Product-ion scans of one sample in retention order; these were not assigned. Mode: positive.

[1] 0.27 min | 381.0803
'94.9271','9'; '94.9472','7'; '96.9279','15'; '109.0220','7'; '114.8926','9'; '118.8890','7'
'143.0183','10'; '150.9227','10'; '155.0261','10'; '161.0320','9'; '164.0298','7'; '173.0323','13'
'175.1192','7'; '191.9476','19'; '203.0544','38'; '206.8870','7'; '208.9719','100'; '209.0072','9'
'209.9754','11'; '210.9685','8'; '212.8449','10'; '212.9898','10'; '215.0516','12'; '216.0478','9'
'247.9111','16'; '248.8987','14'; '251.0321','23'; '261.9243','7'

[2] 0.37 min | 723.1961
'104.0708','3'; '201.0179','1'; '247.0500','1'; '381.0797','100'; '382.0826','16'; '383.0793','10'
'384.0767','2'; '622.0266','3'; '623.0287','1'

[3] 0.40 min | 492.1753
'102.0551','5'; '104.0527','38'; '105.0554','3'; '106.0470','2'; '112.0536','1'; '130.0502','3'
'133.0315','55'; '134.0328','4'; '135.0279','3'; '147.0751','3'; '147.1127','1'; '148.0600','3'
'150.0582','100'; '151.0606','7'; '152.0555','3'; '175.1152','1'

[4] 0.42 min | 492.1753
'50.0036','2'; '84.0465','1'; '85.0494','1'; '87.0257','1'; '97.0296','1'; '102.0553','7'
'104.0524','35'; '105.0000','2'; '105.0548','4'; '106.0468','2'; '115.0397','2'; '119.0711','1'
'127.0454','2'; '130.0495','4'; '130.0852','3'; '133.0316','62'; '134.0347','4'; '135.0271','4'
'147.0762','2'; '147.1111','2'; '148.0632','5'; '150.0580','100'; '151.0606','6'; '152.0567','15'
'153.0638','3'; '198.0496','1'; '206.1420','1'; '364.0655','3'

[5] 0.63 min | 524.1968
'92.0557','2'; '95.0584','2'; '97.0412','1'; '117.0551','1'; '119.0505','6'; '120.0513','2'
'121.0655','4'; '123.0444','18'; '124.0457','2'; '136.0749','75'; '137.0796','12'; '137.1124','2'
'138.0768','2'; '145.0447','1'; '147.0432','14'; '148.0465','3'; '163.0655','1'; '165.0541','92'
'165.0871','2'; '166.0561','10'; '174.0772','1'; '181.9265','1'; '182.0807','100'; '183.0837','12'
'184.0807','2'; '259.0832','2'; '277.0809','2'; '294.1020','1'

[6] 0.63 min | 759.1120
'121.0643','35'; '122.0665','4'; '138.0908','14'; '139.0927','1'; '182.0802','1'; '291.0819','1'
'396.0755','2'; '540.0048','3'; '622.0295','100'; '622.1557','1'; '623.0314','17'; '624.0309','2'

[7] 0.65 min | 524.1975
'91.0555','3'; '103.0569','2'; '108.0865','1'; '119.0488','9'; '121.0673','2'; '122.0685','1'
'123.0429','17'; '124.0455','2'; '127.0324','1'; '129.1025','2'; '136.0748','59'; '137.0779','5'
'147.0430','12'; '148.0472','2'; '157.0310','2'; '160.0766','1'; '164.0674','1'; '165.0539','100'
'166.0579','6'; '167.0589','3'; '172.0421','1'; '182.0809','85'; '183.0836','13'; '184.0771','2'
'305.0224','2'; '307.0909','2'; '308.1197','2'; '310.0213','1'

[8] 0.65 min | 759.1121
'121.0642','34'; '122.0677','3'; '136.0738','1'; '138.0900','12'; '139.0949','2'; '182.0808','1'
'393.9663','1'; '477.9884','2'; '540.0045','5'; '622.0286','100'; '623.0298','14'; '624.0342','3'

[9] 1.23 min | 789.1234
'120.0514','2'; '151.0743','88'; '152.0793','7'; '153.0792','2'; '153.1509','1'; '168.1019','21'
'169.1020','2'; '195.0636','1'; '218.9854','1'; '247.9369','2'; '250.0108','1'; '308.9336','1'
'327.0252','2'; '411.9880','1'; '416.9590','1'; '435.9943','1'; '459.0004','2'; '480.0983','1'
'519.0596','1'; '540.0081','7'; '558.0119','2'; '572.2850','1'; '602.0050','1'; '622.0284','100'
'623.0316','16'; '624.0298','2'; '625.0136','1'; '626.4127','1'

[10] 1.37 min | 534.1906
'110.0696','11'; '120.0827','19'; '130.1030','11'; '132.0013','11'; '136.0596','12'; '146.0593','11'
'149.0568','20'; '152.0562','12'; '165.1004','11'; '166.0843','29'; '167.0864','12'; '175.1157','13'
'178.0492','13'; '183.0329','13'; '188.0189','12'; '195.0412','14'; '196.0672','15'; '204.0333','40'
'222.0418','47'; '240.0541','24'; '348.0716','17'; '352.0723','18'; '369.1108','100'; '370.1125','12'
'387.1255','26'; '389.0492','13'; '395.1202','13'; '405.0350','12'

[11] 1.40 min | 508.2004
'103.0507','11'; '107.0487','6'; '118.0704','6'; '120.0803','100'; '121.0833','20'; '126.0548','9'
'129.0979','6'; '131.0517','11'; '136.0633','8'; '149.0599','7'; '151.0394','9'; '152.0565','48'
'162.0563','7'; '166.0851','92'; '167.0840','11'; '171.9898','8'; '180.9835','6'; '213.0876','6'
'232.8811','6'; '346.0500','8'; '348.8584','6'; '353.1442','9'; '354.1292','6'; '371.1436','13'
'392.1930','6'; '407.0945','6'; '408.7812','10'; '409.7224','7'

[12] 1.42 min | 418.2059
'93.0671','6'; '96.9334','4'; '100.0214','4'; '103.0527','5'; '104.0564','6'; '107.0484','6'
'120.0805','100'; '121.0851','11'; '129.1092','6'; '131.0490','11'; '132.0493','5'; '145.0518','4'
'150.0381','5'; '162.0133','4'; '166.0857','61'; '167.0899','12'; '173.1304','8'; '176.0502','4'
'183.0356','4'; '187.0332','5'; '200.1398','4'; '201.1333','4'; '204.0250','6'; '205.0437','4'
'215.1453','4'; '223.0436','7'; '251.0228','5'; '361.7320','4'

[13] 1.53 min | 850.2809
'115.1055','1'; '133.0497','1'; '135.0289','2'; '152.0562','100'; '153.0582','12'; '154.0589','2'
'284.0988','53'; '285.1006','7'; '286.1002','1'; '567.1912','1'

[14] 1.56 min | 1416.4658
'128.9444','2'; '135.0332','3'; '152.0577','31'; '153.0564','3'; '154.0552','2'; '284.0995','100'
'285.0996','17'; '286.8668','2'; '287.1362','2'; '306.0779','4'; '322.0550','2'; '322.0839','3'
'435.1599','2'; '515.0654','2'; '547.8777','2'; '562.8533','2'; '564.7040','2'; '567.1873','34'
'567.3578','2'; '568.1936','13'; '569.1970','5'; '571.7900','2'; '853.2960','2'; '895.2293','2'
'897.2413','2'; '904.5821','3'; '1010.7715','2'; '1243.3068','2'

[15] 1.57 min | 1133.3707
'81.9387','2'; '134.1345','3'; '152.0558','86'; '153.0573','15'; '154.0700','2'; '283.9878','2'
'284.0982','100'; '284.8228','3'; '285.1030','15'; '286.1022','3'; '286.9307','2'; '292.6782','2'
'306.0814','12'; '316.8149','2'; '322.0591','4'; '363.1062','3'; '415.0687','2'; '567.1902','8'
'567.2914','2'; '568.1964','4'; '586.1667','3'; '589.1555','3'; '616.0776','3'; '695.0701','3'
'722.8907','3'; '760.1284','2'; '906.1913','3'; '906.2901','3'

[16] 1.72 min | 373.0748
'93.0729','10'; '98.9722','5'; '99.0038','8'; '110.0697','12'; '117.0326','9'; '118.0359','6'
'118.0683','10'; '120.0798','15'; '127.0558','7'; '129.0121','6'; '132.0791','6'; '135.0441','15'
'137.0658','5'; '142.0240','6'; '145.0277','21'; '146.0594','12'; '159.0381','6'; '163.0386','100'
'164.0417','14'; '166.0847','9'; '182.9953','12'; '192.0695','9'; '198.9931','5'; '223.0675','6'
'229.0307','22'; '233.1604','7'; '272.9688','6'; '301.8518','6'

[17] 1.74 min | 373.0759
'94.0625','5'; '110.0705','5'; '111.0722','7'; '117.0321','13'; '118.0640','5'; '120.0817','18'
'135.0423','10'; '136.0466','5'; '145.0278','20'; '146.0563','6'; '156.0448','6'; '161.0788','9'
'163.0385','100'; '163.0769','5'; '164.0435','9'; '166.0838','9'; '167.0878','5'; '167.1198','5'
'173.0947','6'; '182.0148','5'; '184.0728','5'; '192.0661','6'; '194.0871','5'; '200.0295','4'
'226.9718','5'; '229.0301','15'; '230.0648','6'; '307.0280','4'

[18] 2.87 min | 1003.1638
'236.9875','4'; '276.9965','5'; '288.9951','5'; '292.9692','5'; '293.9721','6'; '304.9789','5'
'352.9931','13'; '361.9673','5'; '369.0094','8'; '370.0087','4'; '371.0050','100'; '371.0646','4'
'371.1255','5'; '372.0080','19'; '373.0073','51'; '374.0052','7'; '375.0004','10'; '376.0131','5'
'379.0340','7'; '389.0099','8'; '525.0320','19'; '526.0377','8'; '533.0603','16'; '535.0552','6'
'685.0905','9'; '687.0840','52'; '688.0853','18'; '689.0884','8'

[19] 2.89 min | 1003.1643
'244.9691','6'; '310.9881','7'; '328.9983','5'; '336.0176','4'; '352.9954','10'; '353.9990','5'
'355.0019','6'; '361.9689','15'; '369.0084','9'; '370.0061','7'; '371.0051','100'; '372.0062','20'
'373.0073','31'; '374.0130','15'; '375.0005','9'; '378.0285','5'; '379.0285','10'; '507.0175','5'
'525.0319','14'; '526.0290','12'; '527.0450','6'; '533.0579','11'; '685.0944','5'; '686.0856','6'
'687.0840','40'; '688.0864','21'; '689.0906','9'; '690.0792','5'

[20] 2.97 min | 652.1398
'97.0295','3'; '127.0396','3'; '137.0223','10'; '145.0484','4'; '152.0576','3'; '155.0312','23'
'156.0639','3'; '157.0508','3'; '234.9874','3'; '297.0268','4'; '317.0993','4'; '321.0643','3'
'334.1103','5'; '336.0659','5'; '336.1123','3'; '337.0181','3'; '339.0671','100'; '340.0722','14'
'355.0325','8'; '373.0423','14'; '374.0485','4'; '391.0473','3'; '417.0883','3'; '509.0592','15'
'517.0843','5'; '527.0703','6'; '622.0297','10'; '627.1141','3'

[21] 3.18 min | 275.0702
'84.0829','5'; '94.0410','14'; '95.0249','22'; '95.0438','3'; '97.0292','16'; '103.0508','3'
'110.9811','4'; '111.0377','3'; '111.9405','4'; '112.0499','100'; '113.0528','8'; '113.0815','4'
'122.0707','5'; '128.0676','3'; '131.0459','3'; '133.0429','4'; '167.0968','3'; '175.0649','3'
'175.1150','6'; '176.1215','3'; '182.1017','5'; '182.9954','4'; '198.9988','3'; '201.0134','4'
'201.9605','3'; '207.1333','3'; '225.0946','3'; '271.1782','3'

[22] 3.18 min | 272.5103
'94.0395','12'; '95.0250','18'; '97.0294','5'; '100.0552','9'; '107.0512','5'; '109.0288','5'
'112.0500','100'; '113.0517','14'; '120.0819','6'; '121.0884','8'; '134.9603','6'; '136.9905','4'
'137.0271','6'; '148.0947','5'; '152.0602','11'; '154.9976','5'; '161.0834','8'; '167.1096','5'
'173.9906','5'; '175.1281','5'; '181.1370','6'; '183.1030','6'; '195.0806','5'; '197.0331','5'
'210.1547','4'; '213.1400','8'; '219.0235','5'; '240.1292','6'

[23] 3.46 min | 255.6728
'83.0766','2'; '84.0825','11'; '86.0959','7'; '91.0563','3'; '93.0437','3'; '94.0558','2'
'95.0602','4'; '95.8908','3'; '110.0707','100'; '111.0569','3'; '111.0753','9'; '112.0715','3'
'116.0547','3'; '121.0775','3'; '124.0702','2'; '140.1065','2'; '156.0757','37'; '157.0782','7'
'166.0614','2'; '169.0973','3'; '177.0913','2'; '178.1300','3'; '179.1632','4'; '183.0922','2'
'190.1270','2'; '199.1792','3'; '223.1555','5'; '251.1514','7'

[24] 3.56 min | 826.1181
'136.0607','2'; '146.0590','2'; '159.0911','2'; '188.0704','38'; '189.0735','4'; '192.0771','2'
'205.0965','17'; '206.0998','2'; '332.0732','2'; '540.0066','2'; '622.0289','100'; '623.0308','14'
'624.0359','3'

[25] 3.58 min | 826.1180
'146.0598','2'; '188.0701','38'; '189.0733','4'; '205.0962','19'; '206.1012','2'; '540.0024','2'
'622.0291','100'; '623.0319','14'; '624.0314','2'

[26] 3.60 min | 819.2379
'132.0790','1'; '144.0786','1'; '146.0590','3'; '147.0617','1'; '159.0907','2'; '170.0566','1'
'188.0700','99'; '189.0731','11'; '190.0790','1'; '205.0968','100'; '206.0996','11'; '207.1055','1'

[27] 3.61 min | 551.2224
'94.0397','5'; '95.0245','9'; '96.0506','4'; '97.0285','17'; '98.0309','5'; '100.0334','4'
'112.0504','100'; '113.0536','11'; '114.0032','4'; '114.0435','4'; '115.0395','4'; '115.0874','5'
'118.0640','3'; '136.0876','4'; '146.0600','18'; '159.0943','5'; '188.0693','92'; '189.0735','14'
'191.0444','5'; '193.0692','3'; '201.0883','4'; '205.0960','17'; '227.0667','21'; '228.0686','4'
'327.0406','6'; '443.7632','4'; '451.7769','14'; '452.2751','10'

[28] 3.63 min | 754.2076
'94.0392','7'; '95.0535','6'; '97.0266','24'; '98.0282','4'; '112.0506','100'; '113.0533','10'
'141.9933','4'; '188.0701','6'; '191.0430','4'; '211.0617','6'; '213.0357','13'; '226.0834','8'
'227.0663','37'; '228.0672','4'; '229.0658','4'; '245.0769','7'; '246.0837','5'; '309.0331','7'
'325.0909','9'; '327.0481','4'; '344.1011','5'; '439.0706','15'; '452.2900','5'; '550.1149','10'
'551.1226','4'; '552.1328','4'; '622.0239','5'; '698.3087','4'

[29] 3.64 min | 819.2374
'97.0286','3'; '112.0457','2'; '118.0650','3'; '132.0791','3'; '146.0583','5'; '152.0516','4'
'159.0859','4'; '179.0415','2'; '188.0699','83'; '188.1164','2'; '189.0737','12'; '192.0775','2'
'205.0969','100'; '205.1435','4'; '206.1008','14'; '207.1005','4'; '227.0815','2'; '290.0175','2'
'308.0988','3'; '385.1218','2'; '409.1869','4'; '411.0871','2'; '412.1331','2'; '589.1371','3'
'590.5898','2'; '615.0222','2'; '617.2100','2'; '622.0276','2'

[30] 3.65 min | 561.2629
'97.0245','3'; '101.0680','3'; '126.0638','5'; '129.0606','3'; '129.0984','11'; '130.0474','43'
'130.0764','5'; '131.0520','4'; '144.0774','4'; '146.0568','8'; '147.0741','92'; '148.0775','9'
'159.0903','6'; '165.1117','4'; '183.1105','46'; '184.1130','3'; '188.0679','100'; '189.0722','9'
'195.1111','4'; '205.0941','17'; '206.0988','4'; '211.1035','13'; '246.1455','7'; '258.1414','3'
'329.1797','5'; '339.1617','4'; '357.1717','9'; '358.1784','3'

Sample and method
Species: Solanum tuberosum
Acquired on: maXis Impact
Sample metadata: method: C18 reversed-phase, positive polarity, maXis Impact; flesh color: White; treatment: Steamed; strain: Atlantic; material: potato tuber
Study: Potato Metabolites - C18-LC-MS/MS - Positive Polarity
